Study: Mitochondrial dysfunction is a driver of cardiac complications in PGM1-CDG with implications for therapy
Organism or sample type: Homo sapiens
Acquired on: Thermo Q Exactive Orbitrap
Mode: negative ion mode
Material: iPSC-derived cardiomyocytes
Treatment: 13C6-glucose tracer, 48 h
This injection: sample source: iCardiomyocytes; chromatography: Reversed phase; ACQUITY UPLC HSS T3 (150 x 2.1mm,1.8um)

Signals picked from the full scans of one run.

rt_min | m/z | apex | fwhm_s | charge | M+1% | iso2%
13.47 | 141.056 | 9.5e5 | 2 | - | - | -
13.49 | 186.974 | 6.8e5 | 172 | - | - | -
13.50 | 87.009 | 8.7e6 | 14 | - | - | -
13.52 | 258.207 | 6.2e5 | 65 | - | - | -
13.53 | 115.040 | 1.0e7 | 12 | - | - | -
13.54 | 214.181 | 4.6e6 | 166 | - | - | -
13.54 | 196.013 | 1.2e6 | 15 | - | - | -
13.55 | 112.986 | 1.2e7 | 16 | - | - | -
13.55 | 141.056 | 1.2e6 | 5 | - | - | -
13.60 | 210.029 | 1.0e6 | 14 | - | - | -
13.60 | 158.893 | 5.7e5 | 41 | - | - | -
13.61 | 147.030 | 1.6e7 | 9 | - | - | -
13.61 | 115.040 | 1.6e7 | 5 | - | - | -
13.61 | 212.911 | 8.9e5 | 20 | - | - | -
13.61 | 215.185 | 6.0e5 | 90 | - | - | -
13.62 | 141.056 | 1.3e6 | 6 | - | - | -
13.62 | 181.010 | 4.7e5 | 132 | - | - | -
13.63 | 99.007 | 7.2e5 | 124 | - | - | -
13.63 | 236.024 | 6.5e5 | 16 | - | - | -
13.64 | 87.009 | 8.0e6 | 17 | - | - | -
13.64 | 115.004 | 3.4e6 | 6 | - | - | -
13.64 | 113.022 | 1.5e6 | 139 | - | - | -
13.64 | 190.055 | 1.2e6 | 14 | 1 | 10 | -
13.64 | 192.061 | 6.7e5 | 14 | - | - | -
13.65 | 136.024 | 6.0e6 | 2 | - | - | -
13.65 | 134.018 | 4.0e6 | 4 | - | - | -
13.65 | 108.996 | 1.4e6 | 125 | - | - | -
13.66 | 274.166 | 7.4e5 | 74 | - | - | -
13.67 | 145.087 | 3.1e6 | 24 | 1 | 7 | -
13.67 | 228.197 | 6.0e5 | 32 | - | - | -
13.67 | 203.050 | 5.7e5 | 13 | - | - | -
13.69 | 137.028 | 1.1e7 | 3 | - | - | -
13.73 | 117.011 | 2.4e6 | 3 | - | - | -
13.76 | 131.035 | 5.2e6 | 16 | - | - | -
13.77 | 143.072 | 1.8e6 | 91 | - | - | -
13.79 | 148.033 | 2.3e6 | 11 | - | - | -
13.79 | 229.033 | 4.9e5 | 20 | - | - | -
13.81 | 129.020 | 6.6e6 | 13 | - | - | -
13.81 | 118.014 | 4.2e6 | 6 | - | - | -
13.81 | 217.024 | 5.6e5 | 12 | - | - | -
13.83 | 174.041 | 2.6e6 | 3 | - | - | -
13.83 | 218.027 | 5.3e5 | 13 | - | - | -
13.84 | 118.014 | 4.5e6 | 10 | - | - | -
13.84 | 117.011 | 4.2e6 | 14 | - | - | -
13.84 | 176.048 | 3.5e6 | 2 | - | - | -
13.84 | 138.029 | 7.0e5 | 16 | - | - | -
13.85 | 116.929 | 1.2e7 | 4 | - | - | -
13.85 | 119.017 | 2.8e6 | 16 | - | - | -
13.85 | 116.044 | 2.5e6 | 21 | - | - | -
13.85 | 116.007 | 1.9e6 | 17 | - | - | -
13.85 | 165.059 | 1.4e6 | 12 | 1 | 8 | -
13.85 | 136.027 | 6.5e5 | 10 | - | - | -
13.85 | 178.054 | 3.5e6 | 2 | - | - | -
13.85 | 215.018 | 1.3e6 | 18 | 1 | 25 | -
13.85 | 235.950 | 6.0e5 | 15 | - | - | -
13.85 | 234.946 | 5.6e5 | 14 | - | - | -
13.85 | 91.031 | 5.4e5 | 16 | - | - | -
13.85 | 179.035 | 4.9e5 | 30 | - | - | -
13.86 | 180.061 | 1.3e6 | 2 | - | - | -
13.87 | 129.020 | 6.9e6 | 4 | - | - | -
13.87 | 177.051 | 6.4e6 | 3 | - | - | -
13.87 | 179.058 | 3.7e6 | 3 | - | - | -
13.87 | 161.046 | 2.3e6 | 35 | 1 | 12 | -
13.87 | 163.053 | 1.7e6 | 12 | 1 | 12 | -
13.87 | 71.014 | 5.7e5 | 18 | - | - | -
13.88 | 115.921 | 1.6e7 | 13 | - | - | -
13.88 | 115.004 | 1.0e7 | 24 | - | - | -
13.88 | 151.044 | 1.5e6 | 13 | - | - | -
13.89 | 149.037 | 2.4e6 | 13 | - | - | -
13.89 | 150.040 | 1.4e6 | 11 | - | - | -
13.89 | 593.051 | 6.0e5 | 19 | - | - | -
13.89 | 87.046 | 5.1e5 | 9 | - | - | -
13.90 | 178.054 | 1.4e7 | 3 | - | - | -
13.90 | 232.940 | 1.8e6 | 18 | 1 | 17 | -
13.90 | 133.012 | 1.4e6 | 3 | - | - | -
13.90 | 152.047 | 1.1e6 | 13 | - | - | -
13.92 | 129.020 | 8.3e6 | 2 | - | - | -
13.93 | 163.025 | 8.2e5 | 41 | - | - | -
13.95 | 212.075 | 1.4e7 | 6 | - | - | -
13.95 | 133.012 | 1.1e6 | 9 | - | - | -
13.97 | 129.020 | 8.7e6 | 9 | 1 | 6 | -
13.97 | 135.019 | 1.3e6 | 13 | - | - | -
13.97 | 71.014 | 4.8e5 | 3 | - | - | -
13.99 | 246.955 | 6.9e5 | 21 | - | - | -
14.00 | 119.035 | 5.1e6 | 30 | - | - | -
14.01 | 277.979 | 1.1e6 | 5 | - | - | -
14.01 | 176.044 | 8.8e5 | 5 | - | - | -
14.02 | 258.050 | 1.1e6 | 18 | - | - | -
14.02 | 112.041 | 7.3e5 | 18 | - | - | -
14.02 | 174.044 | 6.0e5 | 8 | - | - | -
14.03 | 145.014 | 5.9e6 | 6 | - | - | -
14.03 | 178.050 | 6.4e5 | 13 | - | - | -
14.03 | 174.046 | 5.0e5 | 6 | - | - | -
14.04 | 175.038 | 6.4e5 | 17 | - | - | -
14.04 | 158.037 | 5.7e5 | 15 | - | - | -
14.05 | 571.069 | 9.5e6 | 19 | 1 | 19 | 12
14.05 | 576.086 | 4.7e6 | 19 | 1 | 34 | -
14.05 | 273.966 | 3.1e6 | 16 | 1 | 26 | 4
14.05 | 570.066 | 2.6e6 | 18 | - | - | -
14.05 | 578.093 | 1.8e6 | 18 | 1 | 54 | -
14.05 | 88.041 | 1.3e6 | 15 | - | - | -
14.05 | 135.068 | 1.3e6 | 14 | - | - | -
14.05 | 575.083 | 1.0e6 | 19 | - | - | -
14.05 | 90.047 | 9.3e5 | 14 | - | - | -
14.05 | 568.059 | 5.8e5 | 17 | - | - | -
14.05 | 259.054 | 5.8e5 | 18 | - | - | -
14.05 | 569.062 | 4.7e5 | 18 | - | - | -
14.06 | 132.058 | 6.7e6 | 8 | - | - | -
14.06 | 565.049 | 3.3e6 | 19 | 1 | 22 | 11
14.06 | 276.976 | 1.3e6 | 15 | - | - | -
14.06 | 260.057 | 6.6e5 | 16 | - | - | -
14.06 | 133.017 | 6.3e5 | 4 | - | - | -
14.06 | 130.051 | 7.3e6 | 8 | - | - | -
14.06 | 134.065 | 2.2e6 | 16 | - | - | -
14.06 | 114.020 | 2.0e6 | 17 | 1 | 16 | -
14.06 | 277.979 | 1.4e6 | 11 | 1 | 11 | 21
14.06 | 117.030 | 7.8e5 | 13 | - | - | -
14.06 | 278.983 | 7.6e5 | 13 | - | - | -
14.06 | 114.047 | 5.8e5 | 15 | - | - | -
14.07 | 133.061 | 3.3e6 | 16 | - | - | -
14.07 | 131.054 | 2.6e6 | 16 | - | - | -
14.07 | 256.044 | 1.1e6 | 17 | - | - | -
14.07 | 156.030 | 8.0e5 | 16 | 1 | 19 | -
14.07 | 116.027 | 7.9e5 | 15 | - | - | -
14.07 | 89.044 | 5.8e5 | 14 | - | - | -
14.07 | 91.051 | 5.7e5 | 15 | - | - | -
14.08 | 275.973 | 2.9e6 | 15 | 1 | 9 | -
14.08 | 147.020 | 6.6e5 | 5 | - | - | -
14.09 | 177.047 | 6.0e5 | 8 | - | - | -
14.09 | 178.051 | 5.8e5 | 5 | - | - | -
14.10 | 619.119 | 3.6e6 | 19 | 1 | 44 | -
14.11 | 606.075 | 4.1e6 | 19 | 1 | 21 | 15
14.11 | 617.112 | 3.6e6 | 19 | - | - | -
14.12 | 212.075 | 1.4e7 | 5 | - | - | -
14.12 | 195.080 | 4.7e5 | 16 | - | - | -
14.13 | 612.095 | 8.2e6 | 19 | 1 | 32 | -
14.13 | 614.102 | 6.1e6 | 19 | 1 | 18 | 19
14.13 | 192.070 | 2.6e6 | 15 | - | - | -
14.13 | 611.092 | 2.5e6 | 19 | - | - | -
14.13 | 193.073 | 1.6e6 | 15 | - | - | -
14.13 | 191.067 | 1.5e6 | 16 | - | - | -
14.13 | 621.125 | 1.1e6 | 13 | 1 | 46 | -
14.13 | 177.048 | 5.1e5 | 4 | - | - | -
14.14 | 618.116 | 1.7e6 | 18 | - | - | -
14.15 | 190.063 | 3.7e6 | 7 | - | - | -
14.15 | 194.077 | 8.6e5 | 16 | - | - | -
14.15 | 174.045 | 7.0e5 | 6 | - | - | -
14.16 | 141.017 | 1.4e7 | 6 | - | - | -
14.17 | 202.109 | 6.8e6 | 11 | - | - | -
14.19 | 212.075 | 1.5e7 | 5 | - | - | -
14.19 | 188.057 | 6.7e6 | 19 | 1 | 14 | -
14.19 | 115.038 | 5.0e5 | 7 | - | - | -
14.20 | 174.045 | 5.8e5 | 4 | - | - | -
14.21 | 176.039 | 5.7e5 | 14 | - | - | -
14.22 | 141.017 | 1.6e7 | 4 | - | - | -
14.24 | 202.109 | 1.1e7 | 4 | - | - | -
14.25 | 197.043 | 3.0e6 | 25 | 1 | 7 | -
14.26 | 130.944 | 8.6e6 | 13 | - | - | -
14.26 | 119.035 | 5.6e6 | 36 | - | - | -
14.26 | 103.031 | 5.0e5 | 5 | - | - | -
14.28 | 149.009 | 1.4e6 | 27 | - | - | -
14.29 | 149.028 | 3.8e6 | 14 | - | - | -
14.29 | 254.103 | 8.9e5 | 14 | - | - | -
14.29 | 104.035 | 6.3e5 | 13 | - | - | -
14.30 | 116.929 | 1.4e7 | 4 | - | - | -
14.30 | 148.025 | 3.2e6 | 12 | - | - | -
14.30 | 150.031 | 2.8e6 | 14 | - | - | -
14.31 | 245.940 | 5.2e5 | 27 | - | - | -
14.33 | 244.939 | 4.8e6 | 26 | 1 | 6 | 5
14.33 | 200.950 | 1.9e6 | 25 | - | - | -
14.33 | 118.999 | 1.5e6 | 29 | - | - | -
14.34 | 283.043 | 6.6e5 | 15 | - | - | -
14.36 | 313.017 | 1.1e6 | 10 | - | - | -
14.36 | 227.018 | 8.4e5 | 18 | - | - | -
14.37 | 221.077 | 7.9e5 | 14 | - | - | -
14.37 | 223.084 | 6.6e5 | 14 | - | - | -
14.38 | 166.996 | 6.2e6 | 18 | - | - | -
14.39 | 130.944 | 9.0e6 | 8 | - | - | -
14.39 | 143.035 | 6.7e5 | 22 | - | - | -
14.39 | 248.999 | 6.0e5 | 16 | - | - | -
14.42 | 148.025 | 2.1e6 | 5 | - | - | -
14.43 | 168.981 | 1.5e6 | 25 | - | - | -
14.48 | 130.088 | 4.7e5 | 46 | - | - | -
14.49 | 96.960 | 8.6e6 | 4 | - | - | -
14.50 | 87.009 | 7.1e6 | 53 | - | - | -
14.50 | 189.077 | 6.1e5 | 30 | - | - | -
14.52 | 96.960 | 1.5e7 | 2 | - | - | -
14.52 | 118.014 | 1.2e6 | 15 | - | - | -
14.52 | 243.051 | 7.3e5 | 16 | - | - | -
14.52 | 119.017 | 6.8e5 | 16 | - | - | -
14.54 | 117.011 | 1.2e6 | 14 | - | - | -
14.54 | 264.964 | 5.3e5 | 13 | - | - | -
14.55 | 116.007 | 6.5e5 | 17 | - | - | -
14.56 | 130.944 | 1.0e7 | 18 | - | - | -
14.56 | 122.025 | 3.3e6 | 198 | - | - | -
14.56 | 159.030 | 2.5e6 | 19 | 1 | 7 | -
14.56 | 173.009 | 1.1e6 | 24 | - | - | -
14.59 | 197.007 | 4.9e5 | 19 | - | - | -
14.61 | 341.018 | 6.8e5 | 11 | - | - | -
14.61 | 71.014 | 5.4e5 | 32 | - | - | -
